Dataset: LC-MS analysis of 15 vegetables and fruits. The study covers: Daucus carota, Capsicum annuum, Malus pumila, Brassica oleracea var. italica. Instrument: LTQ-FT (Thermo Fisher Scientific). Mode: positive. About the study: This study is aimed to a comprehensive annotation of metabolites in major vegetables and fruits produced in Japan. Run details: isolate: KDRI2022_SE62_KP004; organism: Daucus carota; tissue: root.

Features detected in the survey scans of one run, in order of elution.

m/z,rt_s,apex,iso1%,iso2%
918.842,2115,6.2e5,-,-
919.649,2115,5.4e5,-,-
614.739,2115,4.6e5,-,-
675.751,2115,4.6e5,-,-
677.023,2115,4.4e5,-,-
612.644,2115,3.8e5,-,-
750.203,2115,3.8e5,-,-
674.482,2115,3.4e5,-,-
964.818,2115,3.3e5,-,-
962.244,2115,2.9e5,-,-
615.791,2115,2.2e5,-,-
918.147,2115,2.2e5,-,-
409.126,2115,1.6e5,-,-
920.882,2115,1.5e5,-,-
611.601,2115,1.5e5,-,-
676.596,2115,1.5e5,-,-
610.563,2115,1.4e5,-,-
1127.625,2115,1.3e5,-,-
675.322,2115,1.0e5,-,-
917.654,2115,9.9e4,101,-
563.829,2115,9.9e4,-,-
750.987,2115,9.7e4,-,-
910.637,2118,7.1e5,-,-
919.858,2118,4.6e5,-,-
918.273,2118,2.6e5,-,-
967.415,2118,1.9e5,-,-
841.123,2118,1.7e5,-,-
1380.722,2118,1.7e5,-,-
380.913,2118,1.4e5,-,-
751.768,2118,1.3e5,-,-
673.638,2118,1.3e5,-,-
839.166,2118,1.1e5,-,-
562.953,2121,1.2e5,-,-
595.167,2124,2.4e5,-,-
523.661,2130,1.8e5,-,-
581.152,2130,1.7e5,25,-
1161.296,2130,1.5e5,-,-
1051.296,2133,4.8e5,-,-
599.161,2133,3.8e5,-,-
889.240,2140,6.8e7,44,14
887.227,2140,3.8e5,-,-
889.002,2140,2.8e5,-,-
889.606,2140,1.6e5,-,-
889.681,2140,1.5e5,-,-
888.255,2140,1.4e5,-,-
963.280,2148,4.5e5,57,-
1099.297,2148,2.5e5,-,-
295.129,2154,1.7e5,-,-
1115.325,2154,9.2e4,-,-
595.187,2163,1.2e6,28,8
343.102,2163,1.4e5,21,-
1065.309,2167,1.3e5,-,-
501.160,2171,1.4e5,25,-
600.192,2176,1.1e5,-,-
433.134,2183,1.6e7,20,4
478.192,2183,9.1e5,20,5
865.261,2183,4.9e5,40,-
583.165,2183,4.1e5,30,7
882.287,2183,2.8e5,46,-
910.321,2183,1.3e5,-,-
887.243,2187,5.7e5,37,-
455.116,2187,4.6e5,21,-
471.090,2187,4.5e5,21,8
675.748,2187,1.0e5,-,-
677.019,2187,1.0e5,-,-
614.737,2187,9.7e4,-,-
933.266,2190,6.6e6,47,15
903.255,2190,5.8e6,46,15
330.100,2208,8.2e4,-,-
873.245,2213,3.1e5,48,-
1046.313,2213,1.0e5,48,-
597.144,2225,8.0e4,-,-
633.202,2228,2.7e5,31,8
668.239,2228,2.0e5,32,-
501.160,2228,1.8e5,26,-
778.201,2235,1.0e5,-,-
393.058,2235,9.2e4,-,-
559.109,2238,1.3e5,30,-
1087.248,2238,1.0e5,-,-
728.670,2238,9.1e4,-,-
372.128,2242,7.5e5,18,-
726.224,2242,6.3e5,34,-
707.181,2242,5.0e5,37,-
709.195,2242,2.2e5,37,-
736.157,2242,1.8e5,71,-
913.202,2242,1.2e5,93,-
677.018,2242,1.1e5,-,-
614.737,2242,1.1e5,-,-
675.748,2242,1.1e5,-,-
843.095,2242,9.0e4,-,-
674.480,2242,8.5e4,-,-
355.102,2246,2.5e7,18,3
400.160,2246,1.0e6,21,-
787.207,2246,6.0e5,40,10
163.039,2246,1.1e5,-,-
724.208,2246,9.1e4,33,-
517.133,2246,9.1e4,-,-
748.642,2246,8.1e4,-,-
731.179,2251,1.7e5,46,-
728.169,2251,1.2e5,-,-
597.183,2256,8.2e4,-,-
759.197,2267,8.3e5,37,11
921.259,2267,4.7e5,38,6
489.175,2276,4.5e5,30,5
467.155,2276,9.0e4,22,-
524.212,2276,8.8e4,25,-
423.179,2280,8.2e4,19,-
521.201,2288,5.5e5,30,7
556.238,2288,2.2e5,27,6
339.107,2296,2.2e5,17,3
789.209,2305,1.0e5,33,-
743.184,2305,8.1e4,34,-
357.118,2311,7.5e5,19,3
536.197,2311,2.5e5,26,6
508.181,2320,8.8e4,-,-
462.139,2320,8.5e4,26,-
484.138,2325,9.8e4,-,-
947.243,2330,1.0e5,39,-
363.165,2330,8.0e4,-,-
501.159,2341,2.3e5,25,-
801.222,2341,1.1e5,-,-
374.144,2351,7.7e5,19,4
195.065,2351,5.6e5,11,-
713.228,2351,4.3e5,37,9
730.254,2351,4.1e5,36,-
402.175,2351,2.9e5,21,-
735.210,2351,2.0e5,34,-
519.171,2351,2.0e5,26,-
236.091,2351,1.9e5,12,-
922.265,2351,1.1e5,-,-
379.099,2355,8.7e4,-,-
387.201,2360,8.7e4,-,-
891.253,2363,1.4e5,36,-
353.145,2363,9.1e4,37,-
907.248,2370,8.5e4,55,-
654.185,2377,1.2e5,31,-
665.229,2381,2.0e5,34,10
921.263,2383,1.7e6,46,16
938.292,2383,4.4e5,49,16
789.222,2383,2.1e5,39,12
633.202,2387,1.1e5,29,-
339.107,2397,8.7e4,16,-
398.108,2397,8.6e4,-,-
353.145,2401,2.0e5,29,-
387.128,2401,8.0e4,18,-
457.098,2410,8.4e4,19,-
627.155,2420,2.7e6,31,8
470.159,2420,2.9e5,24,-
389.155,2420,1.2e5,15,-
503.175,2425,3.5e6,25,6
520.201,2425,1.2e5,30,-
905.270,2425,9.3e4,-,-
489.175,2430,2.3e5,27,-
363.165,2438,6.5e5,19,3
380.191,2438,1.5e5,18,-
642.239,2442,1.4e5,30,-
607.202,2445,2.9e5,33,8
575.176,2445,2.1e5,30,7
357.118,2452,4.2e5,17,3
387.128,2452,1.2e5,16,-
1081.314,2452,8.2e4,70,-
907.249,2466,5.4e5,42,15
310.092,2466,1.4e5,16,-
889.238,2466,1.4e5,47,-
1083.319,2466,1.2e5,51,-
445.134,2469,3.7e5,21,5
607.202,2476,2.4e5,34,7
918.241,2476,1.7e5,86,-
619.150,2476,1.6e5,25,-
516.171,2476,1.4e5,24,-
642.239,2476,1.0e5,-,-
509.069,2476,8.6e4,-,-
925.298,2476,8.1e4,36,-
471.113,2480,4.4e5,22,5
488.140,2480,1.8e5,24,-
360.165,2484,2.6e5,16,-
597.144,2492,2.9e5,28,-
337.092,2492,8.0e4,-,-
891.254,2496,8.4e5,45,15
441.102,2496,5.2e5,21,4
339.107,2496,3.0e5,17,-
908.281,2496,2.6e5,51,16
937.259,2502,3.7e6,47,-
919.249,2502,1.2e6,44,-
951.276,2502,1.5e5,52,-
373.112,2502,1.1e5,19,-
369.118,2511,1.5e5,18,-
940.288,2515,1.4e5,31,-
597.183,2515,9.2e4,-,-
921.263,2518,4.6e6,45,16
412.123,2518,8.3e5,21,3
789.223,2518,4.6e5,41,11
1287.326,2518,1.9e5,62,-
633.202,2518,1.2e5,34,-
222.076,2521,3.4e5,12,-
181.049,2521,2.4e5,-,-
367.065,2521,2.1e5,15,-
428.118,2523,2.0e5,-,-
384.092,2526,2.0e6,18,-
750.151,2526,6.0e5,35,9
